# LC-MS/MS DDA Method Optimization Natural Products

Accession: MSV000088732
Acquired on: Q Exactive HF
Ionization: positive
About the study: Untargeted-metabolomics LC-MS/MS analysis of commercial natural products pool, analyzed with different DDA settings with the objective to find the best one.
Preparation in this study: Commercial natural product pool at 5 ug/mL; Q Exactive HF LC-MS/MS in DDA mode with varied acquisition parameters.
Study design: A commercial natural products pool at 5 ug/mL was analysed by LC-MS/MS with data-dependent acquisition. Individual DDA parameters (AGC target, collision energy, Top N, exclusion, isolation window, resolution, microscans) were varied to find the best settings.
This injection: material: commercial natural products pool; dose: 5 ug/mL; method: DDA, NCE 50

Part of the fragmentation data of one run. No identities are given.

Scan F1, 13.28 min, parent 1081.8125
No.	Ion m/z	Relative intensity
1	90.9771	100
2	129.9879	72
3	158.9642	58
4	197.9749	11
5	218.0864	8
6	218.1122	15
7	226.9511	16
8	269.2157	5
9	272.0341	5
10	303.3192	8
11	499.9885	6
12	520.6356	6
13	530.1306	5

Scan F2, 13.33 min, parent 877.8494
No.	Ion m/z	Relative intensity
1	62.9822	16
2	90.9771	100
3	101.8691	4
4	111.9594	4
5	120.0085	4
6	129.9876	76
7	158.9640	36
8	197.9740	6
9	272.9553	4
10	310.9067	4
11	466.4568	4

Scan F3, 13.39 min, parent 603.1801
No.	Ion m/z	Relative intensity
1	62.9824	84
2	132.9869	4
3	142.9385	7
4	198.9449	5
5	198.9650	100
6	242.9541	25
7	298.7587	4
8	303.3340	10
9	311.0903	11
10	342.1813	4
11	355.0786	6
12	399.1749	6

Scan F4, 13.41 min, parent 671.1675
No.	Ion m/z	Relative intensity
1	54.0488	2
2	62.9824	52
3	126.9436	4
4	142.9379	6
5	180.2072	4
6	185.7864	3
7	198.9648	100
8	198.9856	6
9	214.2431	3
10	242.9546	37
11	250.8870	3
12	273.8643	3
13	311.0901	17
14	355.0811	13
15	399.1786	4
16	644.7156	3

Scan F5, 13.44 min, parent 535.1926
No.	Ion m/z	Relative intensity
1	62.9824	91
2	83.0838	1
3	88.9978	2
4	116.9922	4
5	126.9438	2
6	132.9872	3
7	142.9388	1
8	143.0047	1
9	198.9649	100
10	198.9952	2
11	204.7750	1
12	217.2696	6
13	224.9432	2
14	242.9547	26
15	311.0904	10
16	355.0789	4
17	411.0190	1

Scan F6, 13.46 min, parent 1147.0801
No.	Ion m/z	Relative intensity
1	90.9769	12
2	148.9254	13
3	158.9642	10
4	198.9651	100
5	242.9545	59
6	311.0901	48
7	355.0795	81
8	467.2049	57
9	625.6407	6
10	766.5601	5
11	790.2214	5

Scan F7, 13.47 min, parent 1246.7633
No.	Ion m/z	Relative intensity
1	89.9186	1
2	90.9771	91
3	158.9642	100
4	198.9651	2
5	202.1735	1
6	226.9518	57
7	355.0776	2
8	356.3253	1
9	707.7231	1

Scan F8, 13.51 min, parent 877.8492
No.	Ion m/z	Relative intensity
1	62.9824	20
2	90.9771	100
3	129.9876	79
4	158.9640	41
5	197.9741	6
6	226.9522	5
7	303.2982	9
8	303.3395	19
9	310.3611	4
10	723.0847	5

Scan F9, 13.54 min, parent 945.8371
No.	Ion m/z	Relative intensity
1	70.9694	4
2	90.9771	100
3	129.9877	60
4	158.9641	37
5	197.9750	7
6	226.9514	9
7	424.8499	5
8	444.2061	6
9	615.4891	5

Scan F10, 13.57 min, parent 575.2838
No.	Ion m/z	Relative intensity
1	107.0083	16
2	131.0081	9
3	142.9387	100
4	149.0188	6
5	151.0341	22
6	177.0503	6
7	193.0452	5
8	195.0607	12
9	217.2192	12
10	221.0758	6
11	239.0871	21
12	243.1205	10
13	265.1025	10
14	275.1956	4
15	287.1461	5
16	319.2211	9
17	363.2469	6
18	383.2767	5
19	427.3050	5
20	455.3313	24
21	471.3295	18
22	575.2849	12

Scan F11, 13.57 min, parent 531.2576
No.	Ion m/z	Relative intensity
1	62.9824	8
2	71.0594	5
3	72.9768	4
4	76.0147	4
5	90.9771	50
6	107.0083	10
7	107.8766	4
8	142.9386	100
9	149.0194	6
10	151.0339	8
11	195.0592	8
12	221.0747	6
13	239.0844	5
14	243.1196	5
15	319.2233	6
16	363.2509	10
17	411.3084	10
18	427.3026	22
19	451.2986	7
20	531.2548	13

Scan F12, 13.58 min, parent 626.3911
No.	Ion m/z	Relative intensity
1	57.0707	6
2	74.0972	7
3	82.9453	8
4	90.9771	15
5	98.9106	6
6	303.3285	12
7	315.6738	6
8	473.3445	100
9	621.6659	6
